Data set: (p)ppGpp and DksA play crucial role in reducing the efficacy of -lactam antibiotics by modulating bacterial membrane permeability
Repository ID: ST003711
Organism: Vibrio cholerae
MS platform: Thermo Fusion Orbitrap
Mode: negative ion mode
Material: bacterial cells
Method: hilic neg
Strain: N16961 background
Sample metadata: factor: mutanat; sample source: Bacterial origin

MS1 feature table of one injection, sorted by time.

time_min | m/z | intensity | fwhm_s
2.92 | 171.0662 | 3.3e4 | 11
2.92 | 327.0948 | 3.3e4 | 7
2.92 | 298.1774 | 3.1e4 | 9
2.92 | 129.0192 | 2.9e4 | 11
2.92 | 142.0508 | 2.9e4 | 12
2.92 | 444.2466 | 2.9e4 | 7
2.92 | 243.1352 | 2.8e4 | 7
2.92 | 173.0455 | 2.7e4 | 11
2.92 | 158.0458 | 2.6e4 | 9
2.92 | 192.0512 | 2.5e4 | 14
2.92 | 130.0872 | 2.5e4 | 14
2.92 | 295.0339 | 2.4e4 | 9
2.92 | 326.1305 | 2.3e4 | 7
2.92 | 206.0670 | 2.3e4 | 7
2.92 | 313.0445 | 2.2e4 | 9
2.92 | 221.0932 | 2.2e4 | 9
2.92 | 176.0564 | 2.2e4 | 7
2.92 | 156.0665 | 2.2e4 | 11
2.92 | 314.1724 | 2.1e4 | 7
2.92 | 292.1304 | 2.0e4 | 12
2.92 | 99.0450 | 2.0e4 | 12
2.92 | 143.0349 | 1.9e4 | 7
2.92 | 248.0777 | 1.8e4 | 7
2.92 | 127.0399 | 1.7e4 | 9
2.92 | 230.0671 | 1.7e4 | 7
2.92 | 414.2362 | 1.7e4 | 7
2.92 | 308.0448 | 1.6e4 | 7
2.92 | 130.0508 | 1.6e4 | 20
2.92 | 262.0934 | 1.6e4 | 7
2.92 | 252.0185 | 1.3e4 | 11
2.92 | 129.0315 | 1.2e4 | 9
2.92 | 174.0408 | 6.6e3 | 9
2.95 | 359.1938 | 5.2e4 | 7
2.95 | 392.1829 | 4.5e4 | 7
2.95 | 304.1516 | 4.2e4 | 7
2.95 | 163.0611 | 4.1e4 | 14
2.95 | 103.0035 | 3.4e4 | 32
2.95 | 315.1676 | 3.4e4 | 11
2.95 | 203.1037 | 3.2e4 | 7
2.95 | 356.2194 | 3.1e4 | 5
2.95 | 179.0560 | 2.9e4 | 14
2.95 | 301.1519 | 2.7e4 | 7
2.95 | 259.0397 | 2.3e4 | 9
2.95 | 175.0611 | 2.2e4 | 25
2.95 | 294.1230 | 2.0e4 | 7
2.95 | 72.9929 | 1.9e4 | 16
2.95 | 278.1148 | 1.8e4 | 7
2.95 | 228.0515 | 1.8e4 | 7
2.95 | 207.0510 | 1.7e4 | 14
2.95 | 116.0716 | 1.7e4 | 14
2.95 | 573.3045 | 1.6e4 | 7
2.95 | 243.0278 | 1.6e4 | 12
2.95 | 332.1617 | 1.6e4 | 12
2.95 | 199.9693 | 1.6e4 | 9
2.95 | 457.2670 | 1.5e4 | 7
2.95 | 415.2202 | 1.5e4 | 7
2.95 | 201.0405 | 1.3e4 | 12
2.95 | 443.2514 | 1.3e4 | 7
2.95 | 217.1082 | 1.2e4 | 14
2.95 | 292.0500 | 1.2e4 | 7
2.95 | 165.0321 | 1.1e4 | 9
2.95 | 471.2826 | 1.1e4 | 7
2.95 | 117.0555 | 1.1e4 | 14
2.95 | 100.0402 | 1.0e4 | 11
2.95 | 332.0778 | 1.0e4 | 12
2.95 | 230.1034 | 9.9e3 | 7
2.95 | 164.0716 | 9.3e3 | 39
2.95 | 234.1582 | 8.5e3 | 73
2.95 | 185.0092 | 8.2e3 | 12
2.95 | 141.0920 | 7.0e3 | 211
2.95 | 95.0249 | 5.6e3 | 60
2.98 | 246.0443 | 5.0e4 | 7
2.98 | 215.0327 | 3.8e4 | 5
2.98 | 358.1986 | 3.4e4 | 12
2.98 | 242.0437 | 3.4e4 | 9
2.98 | 146.9934 | 2.6e4 | 7
2.98 | 178.9518 | 2.6e4 | 14
2.98 | 184.9494 | 2.6e4 | 5
2.98 | 173.0931 | 2.4e4 | 9
2.98 | 230.1147 | 2.4e4 | 7
2.98 | 324.1203 | 2.4e4 | 7
2.98 | 85.0293 | 2.0e4 | 20
2.98 | 213.9850 | 2.0e4 | 7
2.98 | 375.1888 | 1.9e4 | 7
2.98 | 224.0565 | 1.7e4 | 9
2.98 | 148.9412 | 1.6e4 | 11
2.98 | 429.2357 | 1.1e4 | 12
2.98 | 158.9117 | 7.3e3 | 27
2.98 | 127.0763 | 6.8e3 | 37
2.98 | 200.1737 | 6.3e3 | 27
3.01 | 301.1407 | 4.9e4 | 9
3.01 | 216.0878 | 3.8e4 | 9
3.01 | 165.0404 | 3.6e4 | 14
3.01 | 507.2210 | 3.4e4 | 7
3.01 | 297.1532 | 2.9e4 | 32
3.01 | 483.3191 | 2.9e4 | 7
3.01 | 372.2142 | 2.5e4 | 11
3.01 | 375.1312 | 2.5e4 | 23
3.01 | 98.9667 | 2.0e4 | 18
3.01 | 467.2441 | 1.7e4 | 27
